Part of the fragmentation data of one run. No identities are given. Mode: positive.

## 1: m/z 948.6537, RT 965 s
219.1734 9
429.1886 23
485.2510 36
486.2549 11
541.3142 71
542.3174 20
595.2530 23
596.2577 8
597.3759 15
598.3793 6
651.3138 42
652.3184 13
653.4424 11
707.3782 56
708.3800 21
763.4406 51
764.4413 23
948.6510 100

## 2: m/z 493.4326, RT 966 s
165.0893 10
171.0142 6
223.1191 4
321.3110 4
322.3147 5
443.3913 9
475.2893 6
475.3975 100
476.3997 40
477.3976 19

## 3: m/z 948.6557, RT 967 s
259.1682 41
429.1941 16
485.2534 27
486.2451 8
541.3167 58
542.3167 23
595.2524 13
597.3755 15
601.4858 7
651.3091 28
652.3228 13
653.4368 14
707.3802 41
708.3771 17
763.4401 42
764.4409 21
819.5088 9
948.6539 100

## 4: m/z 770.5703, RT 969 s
233.0782 6
263.0884 13
279.0853 12
307.0788 58
308.0804 8
325.0896 100
326.0917 14
339.1396 20
340.1436 6
381.1526 97
382.1547 19
399.1635 9
437.2135 12
493.2802 8
511.2859 15
581.4030 6
623.4121 19
624.4203 8

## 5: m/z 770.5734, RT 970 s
235.0949 6
261.0739 6
263.0895 11
279.0839 10
307.0783 60
308.0825 7
325.0896 100
326.0933 17
339.1416 18
381.1523 87
382.1561 18
399.1626 11
437.2153 13
493.2770 10
511.2879 19
512.2921 6
623.4158 20
624.4136 6

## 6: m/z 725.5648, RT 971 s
279.0842 49
290.1358 13
297.0945 60
334.1252 10
335.1478 8
336.1427 84
337.1471 14
353.1576 100
392.2049 59
393.2068 16
409.2197 42
410.2175 21
465.2811 30
466.2804 25
522.3414 13
539.3558 31
595.4171 16
651.4800 22

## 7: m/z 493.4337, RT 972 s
171.0138 5
403.3197 7
450.3760 9
457.3904 5
475.3977 100
476.4013 45
477.3978 15

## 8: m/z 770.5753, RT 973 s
235.0954 5
261.0747 6
263.0894 9
279.0832 9
307.0790 47
308.0822 8
325.0896 100
326.0930 19
381.1530 72
382.1550 14
399.1629 18
400.1650 4
437.2130 12
493.2761 7
511.2878 19
512.2925 6
623.4119 19
624.4163 7

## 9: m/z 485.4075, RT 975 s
95.0855 9
123.0796 20
177.0531 33
191.1774 28
195.0636 50
203.1792 18
205.1935 8
217.1920 17
407.3644 30
408.3670 8
409.3789 22
425.3753 100
426.3794 40
427.3871 10
447.3546 20
465.3672 20
483.3790 9
485.4116 9

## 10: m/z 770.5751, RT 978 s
235.0964 6
261.0746 5
263.0891 12
279.0845 10
307.0796 53
308.0816 8
325.0898 100
326.0933 19
381.1526 68
382.1557 12
399.1625 9
437.2147 13
493.2766 9
511.2888 16
567.3512 5
623.4131 19
624.4172 7
679.4769 5

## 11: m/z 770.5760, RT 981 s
235.0953 7
261.0754 7
263.0891 12
279.0833 10
307.0794 53
308.0818 7
325.0900 100
326.0932 17
343.0998 6
381.1528 100
382.1558 21
399.1620 21
437.2131 10
493.2789 10
511.2883 25
512.2916 7
623.4144 25
624.4158 9

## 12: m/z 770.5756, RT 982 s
235.0943 6
263.0896 9
279.0845 11
307.0792 48
308.0823 7
325.0898 100
326.0936 18
343.1005 6
381.1528 97
382.1548 20
399.1629 25
437.2155 12
493.2768 10
511.2885 30
512.2924 9
567.3527 6
623.4135 31
624.4167 11

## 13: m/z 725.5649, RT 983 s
248.1264 5
294.1316 100
295.1354 19
312.1418 19
354.1521 5
406.2555 5
424.2661 8
466.2791 5
512.3540 5
536.3925 9
666.5266 9

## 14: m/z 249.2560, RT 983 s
79.0541 9
81.0727 42
81.0889 8
95.0873 100
96.0971 11
109.1050 43
121.0972 8
123.0408 7
123.1114 9
124.0875 16
125.0666 7
155.0679 8
177.1104 8
179.1798 14
190.0952 25
207.1233 16
232.0139 8
232.0623 10

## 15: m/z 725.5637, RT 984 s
294.1313 100
295.1352 15
312.1410 17
354.1510 6
406.2566 5
424.2679 9
466.2752 6
512.3575 8
536.3928 12
666.5294 13
667.5316 5

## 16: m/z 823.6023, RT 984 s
332.1480 15
334.1621 32
350.1571 21
352.1737 100
353.1750 11
374.1577 35
392.1693 30
448.2314 75
449.2354 19
462.2826 12
464.2990 31
504.2939 21
522.3027 9
634.4302 26
635.4330 10
636.4438 8
746.5537 11
823.6011 10

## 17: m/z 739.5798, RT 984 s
251.0889 27
269.0999 30
306.1313 21
308.1479 100
309.1501 19
348.1412 7
381.2255 14
404.2039 4
420.2726 9
438.2822 5
550.4080 24
551.4099 10
553.3742 6

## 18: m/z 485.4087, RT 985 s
95.0854 4
109.1010 6
123.0799 9
177.1612 5
189.1638 5
191.1779 19
203.1776 14
205.1918 4
217.1927 15
245.2232 8
407.3640 41
408.3683 19
425.3757 100
426.3791 40
427.3832 5
447.3594 15
465.3679 19
485.4077 15

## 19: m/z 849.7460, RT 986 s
109.1013 4
191.1780 19
203.1781 13
217.1935 15
245.2247 5
407.3660 34
408.3691 11
425.3770 100
426.3795 28

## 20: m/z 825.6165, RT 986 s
332.1465 7
334.1621 26
350.1575 13
352.1729 100
353.1776 18
374.1580 15
392.1688 13
448.2308 26
449.2344 9
464.2979 34
465.3025 8
467.2607 6
504.2927 9
576.4252 7
634.4282 9
635.4319 6
636.4456 7
825.6124 10

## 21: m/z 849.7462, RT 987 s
191.1784 18
203.1779 13
217.1937 14
407.3663 29
408.3688 9
425.3781 100
426.3803 26

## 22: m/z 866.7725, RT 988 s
191.1781 14
203.1776 7
217.1939 9
407.3652 19
408.3687 6
425.3765 100
426.3798 34
427.3818 4
442.4019 13
443.4052 5

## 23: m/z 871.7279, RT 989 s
426.3782 5
447.3579 100
448.3609 32
465.3685 100
466.3723 34
467.3745 5
871.7258 7

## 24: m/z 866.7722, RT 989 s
191.1782 12
203.1781 7
217.1932 8
407.3653 18
408.3689 4
425.3769 100
426.3797 32
442.4027 13

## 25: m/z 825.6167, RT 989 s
332.1461 5
334.1629 38
335.1660 7
350.1585 8
352.1736 100
353.1768 19
374.1574 5
392.1682 6
394.1832 4
448.2311 8
464.3000 34
465.3026 8
524.3192 7
576.4238 8
636.4457 12
637.4498 4
748.5713 6
825.6161 11

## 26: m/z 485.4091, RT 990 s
109.1006 5
135.1150 4
177.1618 4
189.1618 5
191.1775 32
203.1773 22
217.1930 25
218.1964 5
221.1876 5
407.3649 45
408.3686 15
425.3769 100
426.3785 42
427.3824 6
447.3578 21
465.3676 22
483.3748 5
485.4059 15

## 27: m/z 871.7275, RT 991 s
426.3788 10
427.3817 8
447.3578 100
448.3615 33
465.3686 96
466.3714 33
488.3843 5
871.7245 7

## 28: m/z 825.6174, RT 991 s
334.1640 33
335.1669 6
350.1569 5
352.1737 100
353.1767 19
392.1679 5
448.2323 5
464.2987 31
465.3027 8
524.3188 6
576.4238 7
636.4476 10
748.5731 5
825.6168 10

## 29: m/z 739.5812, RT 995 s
251.0897 20
269.1006 100
290.1368 4
306.1312 7
308.1480 75
309.1504 14
311.1112 5
326.1571 27
327.1610 5
348.1425 8
381.2248 22
404.2059 6
438.2839 24
439.2862 6
493.3507 5
550.4085 14
551.4119 5
553.3721 6

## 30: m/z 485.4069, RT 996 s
109.1000 7
149.1310 6
189.1622 8
191.1763 8
201.1629 5
203.1774 6
205.1931 8
207.1717 5
217.1934 12
219.2095 6
407.3644 24
408.3688 11
425.3760 100
426.3792 37
427.3826 6
447.3582 10
465.3687 9
483.3790 16

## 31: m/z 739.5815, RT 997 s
251.0903 32
269.1005 100
306.1305 7
308.1479 66
309.1506 12
311.1103 10
326.1577 21
348.1427 8
381.2253 23
404.2048 4
438.2837 22
439.2867 5
493.3501 6
550.4090 12
551.4088 5
553.3717 9

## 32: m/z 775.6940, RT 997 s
95.0864 8
123.0802 4
127.0753 5
141.0903 100
142.0932 8
351.3237 70
352.3273 16
425.3770 4

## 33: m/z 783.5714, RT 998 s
93.0710 3
139.0770 5
211.0458 4
251.0978 3
269.0980 8
326.1628 3
339.1064 3
351.1395 6
360.3271 3
363.3303 3
391.1988 3
409.3852 2
464.2656 4
525.3053 3
602.4911 3
780.6102 7
781.6216 18
783.5688 100

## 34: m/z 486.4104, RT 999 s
135.0287 4
163.1473 5
177.1622 8
189.1617 6
191.1782 4
205.1941 5
217.1931 12
231.2094 5
299.2709 4
407.3656 28
408.3654 13
425.3753 100
426.3799 41
427.3829 8
447.3579 20
465.3683 19
484.3796 13
486.4033 19

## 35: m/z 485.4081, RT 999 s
135.0274 7
163.1465 7
177.1633 9
217.1931 8
231.2076 5
245.2252 4
299.2701 6
407.3640 27
408.3700 10
425.3762 100
426.3790 41
427.3814 6
447.3577 11
465.3684 15
483.3795 32
485.4036 31

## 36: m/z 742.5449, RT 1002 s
251.0899 73
252.0928 10
269.1005 69
270.1055 9
308.1476 100
309.1501 50
310.1533 8
311.1103 28
326.1574 14
381.2251 42
423.2365 17
438.2823 10
441.2460 12
550.4093 13
551.4111 16
553.3713 23
554.3743 9
665.4971 9

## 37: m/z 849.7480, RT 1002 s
163.1473 5
177.1630 5
231.2095 5
299.2717 5
407.3667 20
408.3694 6
425.3801 100
426.3813 30

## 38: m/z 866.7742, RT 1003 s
407.3656 9
425.3789 100
426.3805 21
442.4043 23
443.4061 6

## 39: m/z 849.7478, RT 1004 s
163.1472 5
177.1627 5
231.2090 4
299.2716 5
407.3663 17
408.3696 5
425.3793 100
426.3808 25

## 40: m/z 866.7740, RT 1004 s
407.3658 10
425.3781 100
426.3802 23
442.4034 24
443.4064 7

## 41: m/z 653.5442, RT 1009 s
161.0590 4
179.0693 5
207.0640 12
225.0749 100
243.0849 37
262.1058 7
264.1219 38
265.1245 6
280.1162 8
282.1320 23
355.2099 30
394.2571 5
467.3354 18
579.4606 4

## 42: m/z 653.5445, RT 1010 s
179.0695 5
207.0641 11
225.0752 100
243.0851 32
262.1057 8
264.1218 22
280.1160 9
282.1315 13
355.2101 28
467.3359 16

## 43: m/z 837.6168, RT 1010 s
346.1635 38
347.1655 8
364.1744 100
365.1768 20
476.2997 33
477.3018 11
536.3200 7
588.4246 6
648.4441 9
760.5717 5
837.6175 11

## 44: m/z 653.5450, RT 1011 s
161.0592 4
179.0693 5
192.1373 5
207.0637 12
225.0750 100
243.0850 36
262.1060 12
264.1220 57
265.1247 10
280.1160 14
282.1322 36
283.1351 6
337.1996 6
355.2102 32
394.2563 8
467.3358 20
579.4608 4

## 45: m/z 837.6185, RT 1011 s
318.1681 5
346.1641 48
347.1665 11
364.1745 100
365.1768 23
406.1835 5
476.2995 39
477.3026 12
536.3210 9
588.4242 7
648.4458 12
649.4493 5
760.5688 6
837.6155 15

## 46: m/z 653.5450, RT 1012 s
190.1216 5
192.1370 9
207.0636 4
225.0746 43
243.0848 11
262.1054 6
264.1220 100
265.1247 17
280.1159 6
282.1322 66
283.1350 12
337.1989 12
355.2098 12
394.2572 14
395.2595 4
467.3360 11

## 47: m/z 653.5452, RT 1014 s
190.1212 4
192.1373 8
207.0640 9
225.0747 80
243.0851 16
262.1053 5
264.1220 100
265.1250 17
280.1161 6
282.1323 69
283.1351 11
337.1995 29
355.2097 19
394.2566 15
467.3356 22
506.3819 4

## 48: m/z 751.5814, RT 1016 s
302.1355 6
320.1483 100
321.1505 19
338.1583 39
339.1612 7
450.2833 35
451.2862 10
562.4084 18
563.4113 6
674.5360 5
751.5806 4

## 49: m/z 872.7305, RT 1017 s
447.3586 91
448.3610 31
449.3632 5
465.3690 100
466.3730 36
467.3765 6
872.7311 10

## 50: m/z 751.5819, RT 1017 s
302.1369 6
320.1481 100
321.1507 20
338.1581 40
339.1609 7
450.2840 35
451.2876 10
562.4089 20
563.4116 7
674.5350 6
751.5825 4

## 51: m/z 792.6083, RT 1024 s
95.0882 3
141.0898 28
142.0955 7
169.1207 12
170.1281 4
211.0424 12
294.1932 4
320.1443 5
351.1075 4
365.3392 33
366.3434 15
367.3447 8
377.3366 6
409.3772 5
425.3373 4
426.3455 5
426.4173 4
792.6047 100

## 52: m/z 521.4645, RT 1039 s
83.0544 35
107.0495 91
123.0806 52
132.0977 53
149.0975 59
151.1089 100
165.0888 52
203.1747 58
322.3184 72
379.3366 41
381.2035 32
471.4141 47
485.4236 37
485.4750 38
487.4601 40
506.5184 41
519.4225 40
519.5590 38

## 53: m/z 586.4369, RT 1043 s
265.1786 8
283.1880 13
284.1904 3
474.3118 25
475.3176 7
530.3743 63
531.3781 21
532.3789 3
586.4374 100

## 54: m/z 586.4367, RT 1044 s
139.0740 3
191.1774 4
247.1662 3
265.1786 16
266.1816 4
283.1891 29
284.1929 6
474.3112 26
475.3172 7
530.3749 64
531.3793 23
532.3793 3
586.4365 100

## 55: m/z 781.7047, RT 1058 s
121.1012 25
149.0952 16
167.1059 76
168.1086 9
391.3560 100
392.3588 29

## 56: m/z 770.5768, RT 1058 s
265.0698 23
267.0833 24
283.0803 27
285.0946 63
307.0796 32
325.0901 39
339.1434 18
341.1575 43
381.1521 100
382.1547 19
437.2155 53
438.2172 15
453.2821 21
455.2251 17
511.2896 17
567.3517 31
583.4191 23
623.4135 15

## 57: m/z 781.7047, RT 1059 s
121.1011 22
149.0955 14
167.1063 72
168.1090 8
391.3567 100
392.3590 25

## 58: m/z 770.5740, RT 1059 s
121.1011 25
167.1051 77
265.0681 30
267.0837 30
283.0797 36
285.0949 70
307.0798 30
325.0890 37
339.1420 33
341.1579 48
381.1522 100
391.3541 97
392.3570 23
437.2164 64
453.2832 22
511.2888 26
567.3511 32
583.4188 36

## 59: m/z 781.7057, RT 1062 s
121.1015 21
149.0957 12
167.1067 70
168.1093 7
391.3577 100
392.3598 26

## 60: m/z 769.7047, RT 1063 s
121.1010 31
125.0595 5
149.0951 18
155.1057 17
167.1059 84
168.1087 8
169.1206 16
265.0695 5
325.0904 4
341.1577 4
379.3553 16
380.3581 4
381.1538 8
391.3560 100
392.3586 29
437.2150 6

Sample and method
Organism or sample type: Euphorbia milii
Mass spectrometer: Maxis II q-TOF
Preparation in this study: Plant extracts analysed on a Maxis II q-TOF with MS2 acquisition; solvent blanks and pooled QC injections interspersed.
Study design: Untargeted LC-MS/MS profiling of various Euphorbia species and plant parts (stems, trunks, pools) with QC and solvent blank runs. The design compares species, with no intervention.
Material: stem
Title: Various plant parts
Tags: Euphorbia, LC-MS
